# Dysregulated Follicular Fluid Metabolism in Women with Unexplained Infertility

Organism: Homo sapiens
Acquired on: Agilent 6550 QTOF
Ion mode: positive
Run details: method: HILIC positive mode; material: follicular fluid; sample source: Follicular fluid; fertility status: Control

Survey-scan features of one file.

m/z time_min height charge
450.235 18.63 2.0e3 -
236.092 18.63 1.7e3 -
288.287 18.63 1.7e3 -
380.216 18.68 2.0e3 -
447.224 18.68 1.8e3 -
792.695 18.68 1.6e3 -
241.202 18.68 1.6e3 -
230.104 18.77 6.8e3 -
590.457 18.77 1.9e3 -
464.248 18.77 1.8e3 -
129.035 18.77 1.8e3 -
508.274 18.77 1.7e3 -
280.175 18.83 2.4e3 -
311.197 18.83 1.9e3 -
290.121 18.83 1.7e3 -
447.128 18.90 2.9e3 -
103.020 18.90 2.1e3 -
115.122 18.90 1.7e3 -
104.999 18.96 2.5e3 -
652.406 18.96 2.0e3 -
269.159 18.96 1.9e3 -
217.101 19.05 2.3e3 -
483.370 19.05 1.9e3 -
267.130 19.11 2.0e3 -
539.281 19.11 1.9e3 -
572.482 19.11 1.8e3 -
460.263 19.11 1.8e3 -
179.056 19.18 2.1e3 -
248.070 19.18 1.5e3 -
240.088 19.23 2.7e3 -
813.676 19.37 2.1e3 -
264.103 19.37 1.7e3 -
532.381 19.45 7.0e3 -
431.191 19.45 2.1e3 -
615.478 19.50 2.1e3 -
234.204 19.50 2.0e3 -
707.485 19.50 1.6e3 -
764.566 19.50 1.6e3 -
127.071 19.59 1.9e3 -
310.182 19.59 1.8e3 -
740.664 19.59 1.7e3 -
749.509 19.59 1.5e3 -
383.194 19.59 1.5e3 -
135.046 19.65 3.0e3 -
652.648 19.65 2.4e3 -
681.990 19.65 1.8e3 -
340.391 19.65 1.6e3 -
725.514 19.72 2.1e3 -
684.560 19.72 1.6e3 -
280.175 19.78 2.5e3 -
217.102 19.78 2.2e3 -
272.182 19.86 2.0e3 -
682.591 19.86 1.8e3 -
119.059 19.92 2.2e3 -
549.912 19.92 1.6e3 -
523.285 19.92 1.5e3 -
254.245 19.99 2.5e3 -
141.035 19.99 2.3e3 -
129.036 19.99 1.9e3 -
280.190 19.99 1.9e3 -
327.199 19.99 1.9e3 -
217.088 20.05 2.2e3 -
110.059 20.05 2.1e3 -
747.526 20.13 2.3e3 -
273.089 20.13 1.7e3 -
144.102 20.27 3.0e3 -
366.201 20.27 2.4e3 -
489.356 20.27 2.0e3 -
415.338 20.27 1.7e3 -
356.284 20.32 1.7e3 -
136.110 20.40 3.1e3 -
142.120 20.40 2.9e3 -
736.536 20.40 2.3e3 -
288.287 20.40 2.0e3 -
150.026 20.40 1.9e3 -
254.139 20.40 1.8e3 -
753.513 20.40 1.8e3 -
207.122 20.45 2.2e3 -
226.214 20.45 1.7e3 -
317.211 20.53 2.0e3 -
179.057 20.53 1.8e3 -
610.615 20.59 1.7e3 -
625.620 20.67 2.3e3 -
310.183 20.67 2.0e3 -
180.079 20.67 1.9e3 -
445.208 20.67 1.8e3 -
161.134 20.67 1.8e3 -
139.086 20.67 1.7e3 -
281.145 20.73 3.2e3 -
565.296 20.73 2.2e3 -
495.262 20.73 2.0e3 -
782.714 20.73 1.9e3 -
740.665 20.73 1.8e3 -
875.780 20.73 1.8e3 -
266.104 20.81 3.8e3 -
395.230 20.81 2.3e3 -
573.462 20.81 2.3e3 -
823.748 20.81 1.9e3 -
537.301 20.81 1.9e3 -
523.286 20.81 1.9e3 -
219.085 20.81 1.9e3 -
659.978 20.81 1.8e3 -
341.226 20.81 1.8e3 -
296.169 20.81 1.8e3 -
810.744 20.86 2.0e3 -
127.071 20.86 1.9e3 -
792.693 20.86 1.8e3 -
340.390 20.86 1.7e3 -
609.598 20.86 1.7e3 -
123.091 20.95 2.3e3 -
291.270 20.95 2.1e3 -
309.038 21.00 1.0e4 -
288.941 21.00 7.8e3 -
279.017 21.00 7.5e3 -
200.093 21.00 4.6e3 -
261.059 21.00 3.4e3 -
349.212 21.00 2.1e3 -
351.282 21.00 2.1e3 -
637.964 21.07 2.0e3 -
447.343 21.07 1.6e3 -
310.923 21.12 7.8e3 -
859.253 21.12 4.1e3 -
628.494 21.12 3.0e3 -
672.522 21.12 2.4e3 -
688.514 21.12 2.1e3 -
728.588 21.12 1.8e3 -
616.459 21.12 1.8e3 -
452.390 21.20 2.8e3 -
657.579 21.20 2.2e3 -
271.177 21.20 1.7e3 -
380.334 21.26 2.9e3 -
836.760 21.26 2.1e3 -
571.452 21.26 2.0e3 -
753.513 21.26 1.9e3 -
539.282 21.33 2.3e3 -
371.323 21.33 2.2e3 -
264.103 21.33 2.1e3 -
505.386 21.33 2.0e3 -
482.261 21.33 2.0e3 -
179.082 21.33 1.7e3 -
311.125 21.39 4.4e3 -
321.162 21.39 2.3e3 -
527.428 21.39 1.9e3 -
228.150 21.47 2.3e3 -
201.169 21.47 2.1e3 -
340.349 21.47 2.1e3 -
278.044 21.47 2.0e3 -
234.205 21.47 1.9e3 -
115.122 21.47 1.8e3 -
271.174 21.52 2.5e3 -
387.134 21.52 2.4e3 -
137.008 21.52 2.1e3 -
357.146 21.60 4.2e3 -
373.119 21.60 2.6e3 -
450.237 21.60 1.9e3 -
875.779 21.79 1.8e3 -
385.177 21.87 3.6e3 -
323.166 21.87 2.8e3 -
310.183 21.87 2.3e3 -
371.161 21.92 3.6e3 -
244.115 21.92 1.9e3 -
283.221 22.05 2.1e3 -
323.195 22.05 2.1e3 -
666.458 22.05 2.0e3 -
387.307 22.05 1.8e3 -
352.318 22.18 2.2e3 -
349.080 22.18 2.1e3 -
260.094 22.26 1.9e3 -
652.405 22.31 2.2e3 -
347.140 22.40 2.6e3 -
440.250 22.40 2.4e3 -
505.385 22.40 2.1e3 -
182.127 22.45 2.1e3 -
181.143 22.45 1.8e3 -
327.205 22.53 2.0e3 -
328.196 22.53 1.9e3 -
212.185 22.59 2.2e3 -
115.052 22.67 2.4e3 -
657.578 22.73 1.9e3 -
